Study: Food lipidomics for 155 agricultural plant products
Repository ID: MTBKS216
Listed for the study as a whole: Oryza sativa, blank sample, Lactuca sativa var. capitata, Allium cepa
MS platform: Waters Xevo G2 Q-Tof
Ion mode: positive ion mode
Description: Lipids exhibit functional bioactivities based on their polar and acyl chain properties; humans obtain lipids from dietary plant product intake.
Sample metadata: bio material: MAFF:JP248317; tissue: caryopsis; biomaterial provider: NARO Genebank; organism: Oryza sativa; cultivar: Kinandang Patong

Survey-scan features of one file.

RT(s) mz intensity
48 170.128 1.6e3
48 171.131 8.6e2
48 199.095 8.4e2
48 251.125 8.3e2
48 211.094 8.2e2
48 210.122 5.9e2
48 304.241 8.7e2
48 187.099 7.0e2
48 227.088 6.3e2
48 185.083 6.1e2
48 319.231 2.1e3
48 171.104 1.2e3
48 391.285 1.0e3
48 185.076 9.2e2
48 333.223 8.9e2
48 244.155 8.1e2
48 215.128 6.3e2
49 197.115 1.3e3
49 123.076 1.1e3
49 288.179 8.6e2
49 262.166 8.6e2
49 269.167 6.7e2
49 297.163 6.6e2
49 181.084 6.1e2
49 275.164 1.6e3
49 253.140 1.0e3
49 111.117 7.7e2
49 211.131 2.0e3
49 227.202 1.1e3
49 267.155 9.7e2
49 281.138 7.3e2
49 253.174 6.7e2
50 251.187 9.2e2
50 156.115 6.8e2
50 269.140 1.1e3
50 211.099 8.5e2
50 241.146 7.8e2
50 199.174 1.1e3
50 321.244 9.6e2
50 243.121 8.1e2
50 228.132 7.9e2
50 271.191 7.1e2
50 221.121 6.1e2
50 255.161 1.5e3
50 188.960 1.4e3
50 139.048 1.1e3
50 171.101 9.9e2
50 269.179 7.1e2
50 297.173 6.8e2
50 251.128 6.6e2
50 209.154 6.2e2
51 197.120 7.9e2
51 245.146 7.8e2
51 255.124 7.2e2
51 165.092 7.0e2
51 225.192 1.2e3
51 179.106 8.4e2
51 209.122 8.1e2
51 318.193 7.8e2
51 391.281 7.2e2
51 193.123 7.1e2
51 201.113 1.1e3
51 440.281 9.6e2
51 171.152 9.2e2
51 241.142 8.9e2
51 253.185 6.5e2
51 260.149 1.4e3
51 213.115 1.1e3
52 440.272 1.3e3
52 269.245 1.2e3
52 251.183 8.9e2
52 195.100 7.1e2
52 276.145 6.4e2
52 185.120 9.3e2
52 223.134 8.0e2
52 253.150 7.5e2
52 302.196 6.2e2
52 195.138 1.4e3
52 301.217 1.4e3
52 257.143 1.1e3
52 269.136 9.6e2
52 227.089 7.3e2
52 241.149 8.4e2
53 205.087 1.1e3
53 227.199 1.1e3
53 215.127 8.7e2
53 213.150 1.3e3
53 167.107 1.2e3
53 283.215 8.5e2
53 253.182 7.5e2
53 269.250 1.2e3
53 245.142 8.1e2
53 137.097 8.1e2
53 300.176 7.9e2
53 391.287 6.9e2
53 197.157 6.6e2
53 304.173 6.6e2
53 151.093 7.1e2
54 185.116 1.2e3
54 295.176 9.8e2
54 181.123 7.9e2
54 190.959 1.3e3
54 163.135 8.9e2
54 281.175 6.8e2
54 239.133 1.8e3
54 319.230 9.1e2
54 274.169 9.8e2
54 295.231 7.3e2
54 299.150 6.1e2
54 199.136 5.9e2
55 195.135 1.7e3
55 269.139 1.2e3
55 239.129 1.2e3
55 187.096 9.3e2
55 227.202 8.6e2
55 267.171 7.6e2
55 183.138 7.4e2
55 237.186 6.4e2
55 302.163 5.9e2
55 195.138 9.0e2
55 255.198 8.3e2
55 225.150 7.2e2
55 246.130 6.3e2
55 218.134 6.1e2
55 276.143 5.9e2
55 260.154 8.9e2
55 391.280 8.0e2
55 165.091 7.8e2
55 237.152 7.7e2
56 211.099 8.3e2
56 193.119 7.1e2
56 241.144 1.4e3
56 244.155 1.2e3
56 262.173 7.4e2
56 283.158 6.8e2
56 256.156 6.5e2
56 321.239 9.9e2
56 185.082 8.9e2
56 197.120 8.3e2
56 271.151 8.0e2
57 129.103 9.3e2
57 251.168 7.7e2
57 213.113 1.3e3
57 103.957 9.1e2
57 315.252 7.5e2
57 181.082 7.5e2
57 225.113 1.4e3
57 234.136 7.7e2
57 228.133 6.6e2
57 195.104 7.7e2
57 137.100 6.7e2
58 243.122 1.3e3
58 269.138 1.0e3
58 295.225 9.9e2
58 251.179 9.7e2
58 288.179 9.7e2
58 253.180 7.3e2
58 286.165 6.5e2
58 267.122 6.4e2
58 115.072 6.1e2
58 153.128 5.9e2
58 260.147 1.1e3
58 262.164 8.4e2
58 218.144 6.4e2
58 195.140 9.9e2
58 195.123 9.8e2
58 303.234 7.3e2
58 225.110 1.3e3
58 335.219 8.4e2
58 391.280 7.3e2
58 247.167 6.4e2
58 269.180 6.4e2
58 197.152 6.3e2
58 304.185 6.2e2
58 137.096 6.0e2
59 228.197 2.0e3
59 267.155 1.1e3
59 119.091 1.0e3
59 303.230 1.0e3
59 281.212 8.4e2
59 246.138 6.7e2
59 302.196 6.7e2
59 239.163 6.5e2
59 167.067 6.3e2
59 271.194 6.2e2
60 239.127 1.4e3
60 223.133 1.1e3
60 188.962 1.0e3
60 199.097 9.0e2
60 330.262 7.6e2
60 297.205 6.3e2
60 123.120 6.2e2
60 283.191 1.1e3
60 251.189 8.5e2
60 215.124 8.4e2
60 251.127 6.9e2
60 319.227 9.8e2
61 171.101 1.1e3
61 197.121 1.4e3
61 239.202 1.0e3
61 245.138 9.2e2
61 211.097 8.8e2
61 315.257 7.4e2
61 185.083 6.2e2
61 260.152 1.4e3
61 297.242 1.1e3
61 255.204 6.1e2
62 167.073 7.1e2
62 181.121 6.6e2
62 209.120 1.1e3
62 153.092 1.0e3
62 173.117 9.1e2
62 274.164 7.0e2
62 141.090 6.9e2
62 271.154 8.6e2
62 235.133 6.9e2
62 215.133 6.3e2
62 170.092 6.3e2
62 302.204 6.0e2
63 283.153 1.1e3
63 291.192 6.7e2
63 239.132 1.3e3
63 245.147 8.9e2
63 179.108 7.5e2
63 332.279 6.9e2
63 245.143 8.3e2
63 113.061 8.0e2
63 317.217 6.6e2
63 209.118 9.6e2
63 218.141 8.2e2
63 295.190 7.6e2
64 225.150 1.3e3
64 218.136 1.2e3
64 167.111 8.9e2
64 317.211 8.4e2
64 213.159 6.5e2
64 391.282 1.1e3
64 295.228 9.4e2
64 293.208 8.4e2
64 304.176 6.3e2
64 129.102 6.3e2
64 139.076 9.3e2
64 223.136 7.2e2
64 187.092 7.1e2
64 155.072 7.0e2
64 267.163 6.7e2
64 302.224 6.6e2
64 194.120 6.0e2
64 146.978 1.6e3
64 251.187 1.1e3
64 255.124 8.8e2
64 157.091 7.5e2
64 243.126 7.1e2
64 169.123 6.5e2
64 280.163 6.3e2
64 318.194 6.3e2
65 269.243 1.4e3
65 127.073 8.5e2
65 237.186 6.5e2
65 199.137 6.1e2
65 239.163 6.0e2
65 188.959 1.1e3
65 211.099 9.8e2
65 221.121 7.4e2
65 269.174 7.4e2
65 267.146 7.1e2
65 272.148 5.9e2
65 193.125 7.5e2
65 155.975 7.2e2
65 269.178 6.4e2
65 274.160 6.4e2
65 185.119 1.3e3
66 139.111 8.0e2
66 299.192 7.1e2
66 247.164 6.0e2
66 227.202 1.1e3
66 209.121 9.9e2
66 215.129 7.6e2
66 245.139 7.3e2
66 253.177 6.0e2
67 195.133 1.1e3
67 241.145 1.1e3
67 280.166 6.6e2
67 255.193 6.4e2
67 251.166 6.4e2
67 181.088 8.8e2
67 137.091 8.4e2
67 195.112 7.5e2
67 296.222 7.2e2
67 271.229 7.2e2
67 237.182 7.1e2
67 274.169 1.0e3
67 187.098 8.6e2
68 171.101 1.1e3
68 269.136 8.9e2
68 185.117 8.4e2
68 295.222 6.2e2
68 170.130 1.6e3
68 303.232 1.3e3
68 139.079 1.1e3
68 171.149 1.2e3
68 139.042 9.7e2
68 181.126 6.9e2
68 305.248 1.3e3
68 188.961 1.1e3
68 239.129 9.0e2
68 267.125 8.0e2
68 129.105 7.1e2
68 289.173 6.8e2
68 285.130 6.3e2
69 246.171 1.1e3
69 269.142 1.1e3
69 301.215 7.8e2
69 111.083 6.7e2
69 223.134 5.9e2
69 157.087 1.4e3
69 251.182 1.3e3
69 187.094 7.2e2
69 267.163 6.3e2
69 197.156 6.2e2
69 197.118 1.5e3
69 153.091 1.2e3
69 271.155 8.7e2
69 109.100 8.4e2
69 201.117 8.0e2
69 269.248 1.4e3
69 229.144 1.2e3
69 139.050 1.1e3
69 129.100 8.8e2
69 193.126 6.7e2
69 125.096 5.9e2
70 213.113 1.4e3
70 237.149 7.8e2
70 251.134 6.3e2
70 267.154 9.8e2
70 179.110 6.7e2
70 311.297 6.1e2
70 137.096 1.1e3
70 333.196 8.5e2
70 251.163 7.9e2
70 304.177 6.9e2
70 101.061 6.4e2
70 283.148 6.3e2
70 302.194 5.9e2
70 188.959 1.2e3
70 239.166 1.2e3
70 115.076 1.1e3
70 171.101 9.4e2
70 241.142 9.3e2
71 228.197 1.7e3
71 635.430 9.7e2
71 225.114 9.4e2
71 182.192 6.6e2
71 167.075 6.5e2
71 272.152 6.2e2
71 141.094 9.2e2
71 193.120 8.7e2
71 243.122 7.3e2
71 353.268 2.0e3
71 253.142 1.3e3
71 262.167 8.2e2
71 245.144 7.7e2
71 199.135 6.1e2
71 271.188 9.0e2
71 301.220 6.5e2
72 251.126 6.4e2
72 185.122 8.8e2
72 281.163 6.3e2
72 149.934 1.4e3
72 651.443 7.9e2
72 239.201 7.8e2
72 295.227 7.1e2
73 195.101 8.7e2
73 277.213 7.4e2
73 209.118 1.4e3
73 195.145 8.3e2
73 351.251 7.3e2
73 391.284 7.1e2
73 195.138 1.5e3
73 229.146 1.3e3
73 269.178 9.2e2
73 197.156 9.2e2
73 185.077 6.9e2
73 293.210 6.8e2
73 179.106 6.7e2
73 209.152 6.7e2
73 281.243 6.4e2
73 155.072 6.3e2
74 223.138 8.6e2
74 199.175 7.1e2
74 311.294 7.0e2
74 151.098 6.5e2
74 185.118 1.1e3
74 139.075 8.4e2
74 262.167 8.3e2
74 319.231 8.0e2
74 255.124 7.5e2
74 258.175 6.8e2
74 183.138 6.7e2
74 280.238 1.1e3
